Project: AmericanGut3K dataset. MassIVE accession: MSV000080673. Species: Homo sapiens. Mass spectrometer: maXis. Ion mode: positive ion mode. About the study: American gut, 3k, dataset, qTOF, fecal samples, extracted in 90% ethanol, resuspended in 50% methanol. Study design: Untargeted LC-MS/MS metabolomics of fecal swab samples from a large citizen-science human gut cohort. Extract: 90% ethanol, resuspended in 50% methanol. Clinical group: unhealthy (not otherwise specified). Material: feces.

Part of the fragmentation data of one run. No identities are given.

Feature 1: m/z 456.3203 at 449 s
strong (>30%): 89.0578 133.0845 177.1123 221.1348 351.1954
medium (5-30%): 188.1097 254.1465 182.1700 377.2123 199.1255

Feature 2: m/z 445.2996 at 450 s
strong (>30%): 445.2959
medium (5-30%): 133.0845 199.1279 443.3091
weak (<5%): 102.0690 89.0583 221.1358 85.1039 144.0862 434.2989

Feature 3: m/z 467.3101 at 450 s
strong (>30%): 467.3085
medium (5-30%): 351.6977 89.0594 144.0809 205.0982 232.1307 159.0895 456.8297 133.0889 177.1114

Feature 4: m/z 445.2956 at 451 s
strong (>30%): 445.2983
medium (5-30%): 89.0583 133.0835 443.2740
weak (<5%): 443.3362 429.3400 199.1238 149.0302 299.2885 121.1043

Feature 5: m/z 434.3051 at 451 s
strong (>30%): 98.9842 377.2708 89.0614
medium (5-30%): 235.2401 133.0895 175.1056 356.2903 109.1030 329.1938 97.0984

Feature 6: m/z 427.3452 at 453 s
strong (>30%): 427.3420
medium (5-30%): 322.3109 355.3271 425.3174 307.2660 175.0983 376.4310 330.1552 123.0812 129.0942

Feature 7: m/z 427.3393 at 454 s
strong (>30%): 427.3398
medium (5-30%): 425.2888 85.0276 407.3775 165.0935
weak (<5%): 322.3251 231.1498 149.1308 192.0649 369.3011

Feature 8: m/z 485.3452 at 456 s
strong (>30%): 485.3449
medium (5-30%): 133.0845 101.0966 152.0687 240.1543 447.2890 280.3510 336.3296 197.1540 237.1566

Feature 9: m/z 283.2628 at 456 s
strong (>30%): 281.2796 107.0862 242.2847 224.0531 134.0991 242.2382 241.1696 225.0805

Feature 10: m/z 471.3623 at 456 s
strong (>30%): 471.3669
medium (5-30%): 469.3123 283.2621 135.1201
weak (<5%): 97.1025 191.9957 270.1402 289.2590 329.1039 194.9392

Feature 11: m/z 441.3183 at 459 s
strong (>30%): 441.3198
weak (<5%): 121.1006 181.9929 261.2536 102.0671 207.2112 107.0826 383.3141 269.0067 238.2225

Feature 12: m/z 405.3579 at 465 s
strong (>30%): 195.1235 405.3528 89.0588 133.0858
medium (5-30%): 177.1093 347.1685 85.1024 89.0412 333.3225 155.0114

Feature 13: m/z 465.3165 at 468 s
strong (>30%): 465.3173
medium (5-30%): 405.2992 345.2698
weak (<5%): 463.2985 463.3465 406.3011 346.2785 101.0728 403.3223 89.0612

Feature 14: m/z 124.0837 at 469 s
strong (>30%): 124.0868
weak (<5%): 96.0409

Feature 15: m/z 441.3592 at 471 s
strong (>30%): 441.3540
medium (5-30%): 261.2586 95.0864 111.1211 322.3291 164.1179 175.1367 263.2684 151.1543 340.8037

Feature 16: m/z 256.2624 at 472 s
strong (>30%): 256.2625
medium (5-30%): 84.0824 199.1827 83.0829 239.1469 117.0703 196.0916 153.1299 195.1421 238.2509

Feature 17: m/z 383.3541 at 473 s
strong (>30%): 109.1008 127.1122
medium (5-30%): 97.1000 338.3413 381.2906 263.2673 83.0846 110.1042 381.3361 87.0452

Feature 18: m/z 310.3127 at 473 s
strong (>30%): 310.3111
medium (5-30%): 275.2689 114.0915 97.1012 308.3152 128.1078 153.1238 79.0519 165.0902 293.2885

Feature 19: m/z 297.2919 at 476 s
strong (>30%): 256.2631
medium (5-30%): 257.2652 215.1754
weak (<5%): 159.1211 83.0852 143.0845 196.7782 227.1862 245.9127 257.2367

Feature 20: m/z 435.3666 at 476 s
strong (>30%): 98.9830
medium (5-30%): 433.2900 116.9914 377.2915 198.0106 197.0169 160.0741 123.1148 163.0975 198.9668

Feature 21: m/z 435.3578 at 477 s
strong (>30%): 98.9831
medium (5-30%): 116.9938 309.1534 164.9863 101.0586 378.1042 267.1678 194.0966 110.1050 247.1366

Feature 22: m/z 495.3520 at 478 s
strong (>30%): 311.2936 89.0583 312.2986 133.0840
medium (5-30%): 493.3621 362.2201 433.3313 87.0431 97.1009 124.0852

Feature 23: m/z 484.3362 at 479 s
strong (>30%): 311.2961
medium (5-30%): 267.2632 123.1156 89.0607 133.0839 149.1361 210.1146 175.1343 334.8875 161.1214

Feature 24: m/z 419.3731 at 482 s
strong (>30%): 419.3689 195.1232 133.0843 89.0585
medium (5-30%): 127.1470 85.0997 177.1160 196.1285 156.1550 238.0548

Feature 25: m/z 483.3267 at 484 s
strong (>30%): 483.3275
medium (5-30%): 89.0590 481.3207 277.2266 84.0873 173.0825 218.0869 481.3746 126.0640 303.2964

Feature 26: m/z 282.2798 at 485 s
strong (>30%): 282.2811
medium (5-30%): 79.0546 81.0674 107.0828 138.1256 95.0842 110.0972 96.0826 111.1218 83.0822

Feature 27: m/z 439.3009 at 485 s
strong (>30%): 439.3050
medium (5-30%): 98.9837 437.3302 100.9887 125.1318 384.2625 122.1082 195.1190 213.1273 422.3604

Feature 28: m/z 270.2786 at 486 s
strong (>30%): 270.2819
weak (<5%): 83.0864 114.0284 97.0965 99.1201 85.1006

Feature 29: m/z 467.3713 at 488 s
strong (>30%): 467.3695
medium (5-30%): 465.3138 81.0686 465.3520 137.0103 160.0882 405.2959 149.1362 223.1154 357.2824

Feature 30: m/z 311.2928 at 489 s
strong (>30%): 311.2955
medium (5-30%): 155.0884 145.1020 83.0845 95.0162 270.2828 169.1024 95.0507 309.3224
weak (<5%): 97.1004

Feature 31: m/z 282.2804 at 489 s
strong (>30%): 282.2796
medium (5-30%): 128.1061 81.0705 100.0771 261.2669 107.0847 264.2618 147.1168 265.2518 138.1286

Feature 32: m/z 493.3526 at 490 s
strong (>30%): 493.3500
medium (5-30%): 317.3229 333.1826 434.3272 290.2130 173.0250 81.0733 98.9850 137.1307 98.0328

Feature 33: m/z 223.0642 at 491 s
strong (>30%): 223.0617 200.9718
medium (5-30%): 159.9437 194.9771 149.0266 149.1314 205.1385 209.0041 207.0329 213.9790

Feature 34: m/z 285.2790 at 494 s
strong (>30%): 285.2769
medium (5-30%): 187.1700 89.0585 103.0663 137.1297 156.8253 201.1804 158.0690 191.1779 283.2722

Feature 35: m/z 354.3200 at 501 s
strong (>30%): 331.3035 332.3046 313.2938 77.0034 352.3564
medium (5-30%): 312.3317 75.0267 131.0877 117.0738 113.0792

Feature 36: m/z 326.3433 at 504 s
strong (>30%): 326.3419
medium (5-30%): 226.9699 201.1641 324.2798 215.1702 238.8735 229.2045 267.2000 284.2980 161.1284

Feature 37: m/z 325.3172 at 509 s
strong (>30%): 284.2944
medium (5-30%): 285.2982 186.2206
weak (<5%): 173.1371 97.0993 97.0646 323.3398 311.8612 85.0825 215.1378

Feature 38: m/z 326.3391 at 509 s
strong (>30%): 326.3421 284.2934
medium (5-30%): 285.2988 215.1809 84.0818 159.1197 286.3015 187.1486
weak (<5%): 266.2831 186.2221

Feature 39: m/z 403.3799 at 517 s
strong (>30%): 151.0955 89.0594 403.3788 133.0841
medium (5-30%): 152.0979 183.2127 107.0768 95.0893 175.0526 195.2125

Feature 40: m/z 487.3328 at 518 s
strong (>30%): 375.2092 487.3373 319.1481 263.0811 431.2722 376.2153
medium (5-30%): 432.2796 485.3878 97.1059 484.3777

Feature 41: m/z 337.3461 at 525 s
strong (>30%): 337.3489
medium (5-30%): 97.1018 123.1194 83.0539 321.3065 110.1028 139.1157 141.1638 306.2720 159.1132

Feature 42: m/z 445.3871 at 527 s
strong (>30%): 339.3254 340.3311
medium (5-30%): 443.3380 443.2918 399.2304 246.1914 109.1035 342.3495 149.0982 443.2398

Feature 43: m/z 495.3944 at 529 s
strong (>30%): 98.9834
medium (5-30%): 435.3584 267.1715 457.3395 116.9927 436.3687
weak (<5%): 437.3690 268.1720 169.1979 450.4230

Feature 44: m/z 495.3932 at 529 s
strong (>30%): 98.9835
medium (5-30%): 435.3556 267.1729 116.9930 436.3658 457.3446
weak (<5%): 156.9878 437.3633 458.3388

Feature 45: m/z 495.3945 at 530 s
strong (>30%): 98.9843
medium (5-30%): 435.3608 267.1738 457.3421 436.3708 116.9974
weak (<5%): 437.3676

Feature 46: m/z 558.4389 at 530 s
strong (>30%): 124.0861
medium (5-30%): 117.0912 215.1432 126.0674 123.0887 175.1365 125.0880 555.4218 186.1224 435.3562

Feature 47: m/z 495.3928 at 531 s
strong (>30%): 98.9841
medium (5-30%): 435.3632 267.1686 457.3381
weak (<5%): 268.1817 116.9955

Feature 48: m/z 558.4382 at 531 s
strong (>30%): 124.0862
medium (5-30%): 117.0915 233.1720 123.0909 125.0753 175.1328 115.0733 98.9818
weak (<5%): 126.0644 244.1700

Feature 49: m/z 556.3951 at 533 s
strong (>30%): 124.0860
medium (5-30%): 117.0918 98.9825 125.0860 186.1234 195.8064 123.0897 146.1103 175.1330 233.1724

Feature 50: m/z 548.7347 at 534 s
strong (>30%): 117.0901 175.1339 233.1735 545.3792
medium (5-30%): 146.1124 546.5168 115.0740 291.2216 546.4239 176.1333

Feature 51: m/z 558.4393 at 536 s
strong (>30%): 124.0865
medium (5-30%): 126.0668 117.0895 556.4312 125.0790 81.0306 175.1318 558.4432
weak (<5%): 435.3599 279.2320

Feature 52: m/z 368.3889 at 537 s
strong (>30%): 368.3915
medium (5-30%): 256.2686 183.1899 228.2310
weak (<5%): 200.2005 253.0816 235.9539 285.2640 201.1659 219.2071

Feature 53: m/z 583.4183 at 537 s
strong (>30%): 583.4209
medium (5-30%): 264.2678 98.9862 581.4289 267.1729 558.0060 311.1756 435.3636 334.1954 563.5126

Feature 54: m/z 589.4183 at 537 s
strong (>30%): 589.4216
medium (5-30%): 253.0425 366.2674 421.2304 117.0890 586.4741 310.3104 348.2430 175.1341 173.0774

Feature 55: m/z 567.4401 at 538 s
strong (>30%): 567.4368 133.0863 117.0911
medium (5-30%): 282.2779 175.1336 565.5671 231.0599 400.2482 310.3069 233.1706

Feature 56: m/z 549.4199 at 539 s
strong (>30%): 549.4121 114.0890
medium (5-30%): 489.3900 133.0928 546.3989 546.4305 547.3739 490.4013 547.4841 311.2970

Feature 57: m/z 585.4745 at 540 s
strong (>30%): 585.4664
medium (5-30%): 117.0900 583.4587 244.1730 98.9864 233.1759 300.8393 81.0296 186.1262 583.8890

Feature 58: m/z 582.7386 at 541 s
strong (>30%): 579.4412 117.0910 175.1377 198.9104 282.2755 233.1750 580.4377 267.1735 580.2544 98.9831

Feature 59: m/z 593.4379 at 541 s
strong (>30%): 593.4385 590.0729
medium (5-30%): 366.2683 590.3870 348.2563 591.4777 310.3083 158.1591 590.4758 233.1761

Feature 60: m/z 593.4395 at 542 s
strong (>30%): 593.4395 366.2640 590.3957 590.0770
medium (5-30%): 310.3119 590.7414 590.3596 348.2509 352.2556 179.1254

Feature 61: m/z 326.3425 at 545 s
strong (>30%): 326.3396
medium (5-30%): 324.3306 152.8257 256.2695 97.1034 267.2862
weak (<5%): 241.2000 309.3323 179.0856 307.0934

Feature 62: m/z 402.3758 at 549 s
strong (>30%): 402.3717 150.0913
medium (5-30%): 151.0926 400.3018 146.0840 132.0816 135.0789 110.1046
weak (<5%): 121.0367 373.0952

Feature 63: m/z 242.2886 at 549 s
strong (>30%): 223.1247 99.1148 198.2242

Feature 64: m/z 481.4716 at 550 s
strong (>30%): 98.9840 479.3223 481.4761
medium (5-30%): 282.2769 268.1789 435.3667 87.0434 267.1778 227.2201 479.4216

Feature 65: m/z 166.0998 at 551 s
strong (>30%): 166.0968 124.0867
medium (5-30%): 125.0901 125.0700
weak (<5%): 84.0532 85.0478 150.0642 97.0378 120.0782 122.0981

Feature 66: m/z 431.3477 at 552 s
strong (>30%): 98.9838
medium (5-30%): 429.3734 165.0916
weak (<5%): 116.9959 429.2843 167.0654 85.1002

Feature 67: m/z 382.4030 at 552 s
strong (>30%): 382.4000 328.3201
medium (5-30%): 158.1538 310.3279 380.4287 353.1422 186.1876 380.1762 256.2940 146.0640

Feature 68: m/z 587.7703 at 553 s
strong (>30%): 117.0916 175.1340 584.4569 233.1747 115.0762
medium (5-30%): 366.2668 558.0171 146.1151 133.0878 334.2398

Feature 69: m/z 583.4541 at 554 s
strong (>30%): 583.4539
medium (5-30%): 581.4178 117.0898 175.1332
weak (<5%): 115.0729 580.2505 581.9008 242.1842 564.5508 152.1216

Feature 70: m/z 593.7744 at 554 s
strong (>30%): 117.0903 175.1371 366.2680 186.1208
medium (5-30%): 310.3091 108.0833 115.0755 233.1721 87.0461 215.1426

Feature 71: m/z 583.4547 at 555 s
strong (>30%): 583.4549
medium (5-30%): 581.4156
weak (<5%): 581.9129 98.9841 81.0677 580.3600 581.2700 435.3617 313.2177 99.0804

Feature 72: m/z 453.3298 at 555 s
strong (>30%): 453.3317 98.9852 187.0391
medium (5-30%): 267.1719 205.0484 435.3684 188.0396 199.1829 207.0579 239.1514

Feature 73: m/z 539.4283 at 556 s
strong (>30%): 539.4295
medium (5-30%): 282.2798 537.5447
weak (<5%): 270.2761 524.4875 110.0705 198.9069 256.2651 101.0728 145.0844

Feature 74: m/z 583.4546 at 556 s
strong (>30%): 583.4585
medium (5-30%): 581.4367 581.9083 98.9882 117.0939 157.1180 310.3128 441.3191 581.2495 105.0688

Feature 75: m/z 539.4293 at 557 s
strong (>30%): 539.4266 282.2785 537.5413
medium (5-30%): 283.2822 281.2891 109.0817 101.0696 299.2943 491.3307 279.9795

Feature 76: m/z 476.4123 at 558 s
strong (>30%): 98.9840
medium (5-30%): 267.1771 435.3586 431.3522 116.9934
weak (<5%): 432.3555 268.1775 436.3632 175.0782 124.9359

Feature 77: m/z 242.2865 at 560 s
strong (>30%): 242.2836
weak (<5%): 202.1201 225.1021

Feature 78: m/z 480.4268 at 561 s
strong (>30%): 98.9847
medium (5-30%): 267.1738 435.3667 436.3717 124.9376 268.1745 437.3600 193.1022
weak (<5%): 478.4020 121.1019

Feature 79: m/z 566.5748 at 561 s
strong (>30%): 282.2792 310.3113 566.5683
medium (5-30%): 283.2825 299.3073 327.3366 281.2950 311.3143 309.3256 300.3076

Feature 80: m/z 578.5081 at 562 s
strong (>30%): 578.5115
medium (5-30%): 575.4102 517.4185 297.2407 576.3626 576.4154 296.2615 98.9858 310.2986 282.2832

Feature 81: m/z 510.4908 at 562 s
strong (>30%): 236.2370 492.4777 264.2697 493.4796
medium (5-30%): 254.2475 237.2424 265.2714 224.2406 474.4709 225.2391

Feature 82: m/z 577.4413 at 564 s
strong (>30%): 577.4456 575.4092
medium (5-30%): 517.4229 265.2266 154.1360 384.3755 188.1060 480.5814 144.0733 518.4355

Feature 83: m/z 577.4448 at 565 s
strong (>30%): 577.4385 575.4167 575.3834
medium (5-30%): 517.4250 518.4238 574.3580 144.0820 140.0800 311.3111 575.3324

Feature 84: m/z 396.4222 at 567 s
strong (>30%): 396.4204
medium (5-30%): 200.2068
weak (<5%): 228.2299 175.1414 85.1008 312.3322 169.0446 264.2772 394.1763 394.2197

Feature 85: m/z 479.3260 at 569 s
strong (>30%): 98.9839
medium (5-30%): 479.3217 267.1748 435.3560 311.1414 436.3654
weak (<5%): 124.9361 116.9962 200.1954 268.1744

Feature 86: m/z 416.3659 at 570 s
strong (>30%): 416.3674 151.0756
medium (5-30%): 191.1064 122.0749 150.0684 177.0913 164.0840 205.1228 414.3310 314.1102

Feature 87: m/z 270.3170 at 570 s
strong (>30%): 270.3153
medium (5-30%): 143.9916
weak (<5%): 85.1030 264.7615 254.2431 92.0475 211.0826 98.9854 148.0873

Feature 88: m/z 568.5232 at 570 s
strong (>30%): 310.3109 282.2814 565.5655 264.2659 550.5237 566.5673 283.2805 551.5223
medium (5-30%): 311.3126 265.2699

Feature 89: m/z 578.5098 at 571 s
strong (>30%): 578.5151
medium (5-30%): 575.3997 575.4241 576.4694 189.1115 143.0773
weak (<5%): 81.0709 125.0972 158.1184 576.4264

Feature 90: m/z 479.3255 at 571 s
strong (>30%): 98.9836 479.3217
medium (5-30%): 435.3630 267.1716 268.1732 436.3665 311.1265
weak (<5%): 113.1304 116.9984 99.9877

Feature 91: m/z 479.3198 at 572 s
strong (>30%): 98.9841 479.3238
medium (5-30%): 267.1733 435.3582 268.1733
weak (<5%): 312.1402 431.3448 436.3679 437.3822 436.3038

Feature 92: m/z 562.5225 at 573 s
strong (>30%): 544.5090 282.2785 264.2689 310.3106 559.3882
medium (5-30%): 560.3817 265.2716 545.5233 262.2504 526.4882

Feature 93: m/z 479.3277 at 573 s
strong (>30%): 98.9837 479.3216
medium (5-30%): 435.3622 267.1750 124.9364 436.3661 311.1260
weak (<5%): 277.2948 115.0768 85.1034

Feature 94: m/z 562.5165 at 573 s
strong (>30%): 544.5074 264.2700 559.3777 545.5083 126.0662 310.3092 262.2535
medium (5-30%): 282.2780 559.5099 560.3852

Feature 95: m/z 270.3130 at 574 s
strong (>30%): 270.3149
medium (5-30%): 239.1259 85.1024 150.0614 240.1121 147.0763
weak (<5%): 210.1074

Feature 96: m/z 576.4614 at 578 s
strong (>30%): 576.4664
medium (5-30%): 573.5491 411.0652 141.0721 185.2119 254.1488 133.1025 264.2374 573.3781 573.4828

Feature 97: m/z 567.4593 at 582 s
strong (>30%): 552.5344 567.4559 284.3004 534.5260 266.2851
medium (5-30%): 326.3036 565.5652 95.0844 285.3012 553.5272

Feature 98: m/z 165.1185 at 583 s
strong (>30%): 124.0877
medium (5-30%): 165.1166 148.0887 95.0871 107.0609
weak (<5%): 132.0702 149.0923

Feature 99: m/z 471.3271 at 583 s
strong (>30%): 471.3262
medium (5-30%): 202.1761 469.2616 468.8100 469.3013 227.1341 252.1910 184.8922 443.1798 468.4186

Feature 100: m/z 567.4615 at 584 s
strong (>30%): 552.5366 284.2935 534.5214
medium (5-30%): 266.2829 553.5394 268.2633 298.3093 565.5709 567.4667 254.2857

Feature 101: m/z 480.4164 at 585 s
strong (>30%): 98.9834 311.1339 267.1751
medium (5-30%): 312.1375 438.3836 435.3547 335.9610 91.0491 279.2412 228.2371

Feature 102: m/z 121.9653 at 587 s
strong (>30%): 121.9670
medium (5-30%): 108.0666

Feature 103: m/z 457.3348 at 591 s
strong (>30%): 455.3419 433.3603 270.2562 157.0734 119.0846 211.1062 415.2322 403.2380 454.3404 368.3262

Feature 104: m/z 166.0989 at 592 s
strong (>30%): 166.0982 124.0866
medium (5-30%): 164.1199 83.0618 84.0425 125.0797 120.0877 148.0886 125.0623
weak (<5%): 84.0629

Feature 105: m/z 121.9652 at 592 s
strong (>30%): 121.9659
medium (5-30%): 79.0425

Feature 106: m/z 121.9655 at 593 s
strong (>30%): 121.9651
medium (5-30%): 98.9495

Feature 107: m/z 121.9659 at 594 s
strong (>30%): 121.9661
medium (5-30%): 107.0775
weak (<5%): 82.0498

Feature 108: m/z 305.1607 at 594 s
strong (>30%): 190.0207 212.2369 90.9725 303.1990 227.1308 91.0537 303.1427 214.2542 151.1447 168.0284

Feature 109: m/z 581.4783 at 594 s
strong (>30%): 581.4766
medium (5-30%): 578.4404 316.1925 137.1312 493.3041 123.1154 480.4189 133.0685 157.1203 538.5421

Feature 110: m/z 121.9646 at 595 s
strong (>30%): 121.9645
medium (5-30%): 122.0776 122.0972 121.0746

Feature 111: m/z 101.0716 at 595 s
strong (>30%): 101.0704
medium (5-30%): 82.6622

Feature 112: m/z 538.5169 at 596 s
strong (>30%): 264.2688 520.5076
medium (5-30%): 282.2792 265.2731 521.5256 101.0695 479.3431 535.3702 283.2798 503.4949

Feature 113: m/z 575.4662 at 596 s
strong (>30%): 575.4613 573.3596
medium (5-30%): 573.4105 572.4175 140.0684 281.0385 251.0367 282.2550 215.1022 239.1793

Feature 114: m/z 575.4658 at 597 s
strong (>30%): 575.4605 573.3891
medium (5-30%): 573.3569 573.0816 572.4291 573.4852 429.1946 461.0568 335.1909 531.3299

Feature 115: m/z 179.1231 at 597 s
strong (>30%): 119.0502 179.1239
medium (5-30%): 161.0847 76.0184

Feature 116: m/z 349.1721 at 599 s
strong (>30%): 227.2096 347.3571 309.0929 175.1117 347.1733

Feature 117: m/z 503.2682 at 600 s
strong (>30%): 489.1199 235.0539 371.2425 97.0770 501.3585 268.2904 459.2878 490.4971 399.2353 415.2192

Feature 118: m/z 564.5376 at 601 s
strong (>30%): 561.3248 546.5269 264.2682 561.5038 562.3229
medium (5-30%): 547.5250 561.3926 282.2806 265.2744 327.3385
